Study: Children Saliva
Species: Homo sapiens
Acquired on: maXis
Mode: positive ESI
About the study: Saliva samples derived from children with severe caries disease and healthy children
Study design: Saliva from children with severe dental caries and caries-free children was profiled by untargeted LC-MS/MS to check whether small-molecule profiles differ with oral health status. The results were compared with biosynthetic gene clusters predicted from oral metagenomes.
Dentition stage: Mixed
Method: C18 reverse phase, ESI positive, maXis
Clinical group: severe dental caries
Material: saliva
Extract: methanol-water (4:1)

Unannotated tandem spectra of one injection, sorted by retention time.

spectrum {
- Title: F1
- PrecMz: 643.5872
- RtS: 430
643.5876|100
599.7186|12
444.2747|12
392.2966|20
391.3016|30
373.2903|22
282.2786|29
153.0055|17
137.0083|30
121.0129|17
}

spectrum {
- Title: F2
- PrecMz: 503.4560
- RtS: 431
503.4555|100
501.3691|2
501.2872|3
432.3766|4
431.3701|10
430.3652|30
385.3614|2
365.3279|2
364.3199|9
123.1173|5
}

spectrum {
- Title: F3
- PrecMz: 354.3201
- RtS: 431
354.3154|100
332.3155|14
332.2780|14
331.3009|66
317.2780|14
313.2943|54
229.1739|14
131.0903|17
113.0786|14
102.1002|13
}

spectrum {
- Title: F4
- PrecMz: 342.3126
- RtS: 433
283.2814|19
282.2797|100
265.2547|11
247.2663|7
211.2308|5
197.1256|5
156.1353|5
151.1465|5
107.0853|5
95.0152|5
}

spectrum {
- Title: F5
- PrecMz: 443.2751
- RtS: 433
441.3284|85
343.2106|96
341.2149|91
323.1439|100
304.2636|93
285.2358|84
247.2379|81
245.1505|84
205.0630|85
168.0157|98
}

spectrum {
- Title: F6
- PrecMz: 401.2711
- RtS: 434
401.2693|98
367.3151|15
188.1175|15
184.0725|37
171.1378|20
165.1252|16
143.0508|50
112.0881|40
111.0825|100
99.1154|19
}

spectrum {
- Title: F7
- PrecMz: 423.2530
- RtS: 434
423.2501|100
421.2405|20
409.0015|20
383.1664|20
369.2298|22
349.0638|20
317.1618|27
267.2643|20
197.0147|25
185.0760|20
}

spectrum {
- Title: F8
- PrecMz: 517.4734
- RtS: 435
517.4732|100
515.5096|2
515.4550|3
445.3803|6
444.3778|11
442.3686|2
378.3403|1
253.1434|2
196.1359|1
123.1178|2
}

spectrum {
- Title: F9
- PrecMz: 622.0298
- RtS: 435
622.0311|100
580.3707|5
540.0068|20
415.9821|6
414.9627|5
274.9286|8
269.9421|7
250.9071|6
236.9232|5
227.9175|5
}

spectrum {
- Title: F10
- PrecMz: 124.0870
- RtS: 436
124.0872|100
83.9358|20
}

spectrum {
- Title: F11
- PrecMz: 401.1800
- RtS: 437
401.1793|100
392.3410|3
383.3384|3
314.1230|3
297.1818|4
264.2978|3
213.1614|3
198.0849|3
197.0867|6
184.0754|5
}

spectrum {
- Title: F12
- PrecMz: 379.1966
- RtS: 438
363.1886|6
362.1920|19
361.1885|68
273.1869|26
194.0025|7
192.9987|100
174.9870|20
120.9774|44
105.0006|9
85.1049|7
}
